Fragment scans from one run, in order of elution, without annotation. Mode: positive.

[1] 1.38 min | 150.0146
m/e,Relative intensity
135.102,100
110.977,21
135.025,20
124.017,20
148.110,20
120.077,19
130.958,19
116.925,18
136.103,18
131.999,17

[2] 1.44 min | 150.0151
m/e,Relative intensity
135.105,100
96.082,50
129.068,50
139.002,50
99.990,45
134.089,42
94.078,40
106.062,39
133.071,39
140.999,39

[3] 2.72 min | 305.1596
m/e,Relative intensity
305.156,100
272.937,13
170.108,11
228.007,11
234.923,10
182.962,10
237.873,10
261.982,9
235.833,9
301.165,9

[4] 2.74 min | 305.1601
m/e,Relative intensity
305.157,100
129.102,10
118.067,9
188.094,9
294.164,9
243.023,9
176.945,9
188.856,8
148.008,8
200.941,8

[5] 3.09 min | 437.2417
m/e,Relative intensity
437.236,100
422.478,9
359.173,8
288.059,8
107.046,7
386.068,7
224.934,7
321.117,7
343.097,7
261.098,7

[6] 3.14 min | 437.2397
m/e,Relative intensity
437.235,100
301.054,12
264.844,12
366.153,11
300.119,10
125.106,10
253.078,10
405.217,10
217.088,9
389.099,9

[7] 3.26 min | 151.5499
m/e,Relative intensity
135.103,100
134.099,9
136.108,8
120.079,7
88.011,7
71.028,7
107.007,7
134.943,7
118.062,7
110.007,7

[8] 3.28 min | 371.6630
m/e,Relative intensity
122.059,100
304.143,38
301.150,37
302.149,34
288.144,31
163.085,25
303.133,25
245.132,23
289.147,20
306.152,19

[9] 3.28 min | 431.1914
m/e,Relative intensity
227.085,100
228.094,23
279.057,19
226.085,19
295.941,19
242.047,19
245.983,18
163.075,17
296.945,17
314.909,17

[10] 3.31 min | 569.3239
m/e,Relative intensity
390.939,100
339.030,91
391.927,85
441.348,83
278.887,81
372.325,80
296.873,78
273.029,68
111.073,67
288.072,64

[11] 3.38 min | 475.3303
m/e,Relative intensity
292.137,100
266.109,84
229.992,81
390.912,78
282.154,77
319.002,75
197.078,73
341.101,73
429.212,73
172.986,71

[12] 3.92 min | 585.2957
m/e,Relative intensity
583.264,100
398.845,88
234.179,75
487.400,73
405.903,72
525.325,66
247.950,65
443.173,64
369.034,62
173.072,61

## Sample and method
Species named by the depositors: Scleractinia
Instrument: maXis
Study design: Scrapings from autonomous reef monitoring structures (ARMS) deployed around Papua New Guinea along a known pH gradient were profiled by LC-MS. The study aims to relate the metabolomes of the reef communities to the pH gradient.
Preparation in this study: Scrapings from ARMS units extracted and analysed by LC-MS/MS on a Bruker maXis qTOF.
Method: maXis qTOF LC-MS
Setting: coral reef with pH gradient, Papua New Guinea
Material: ARMS unit scrapings
Title: Papua New Guinea pH gradient ARMS
MassIVE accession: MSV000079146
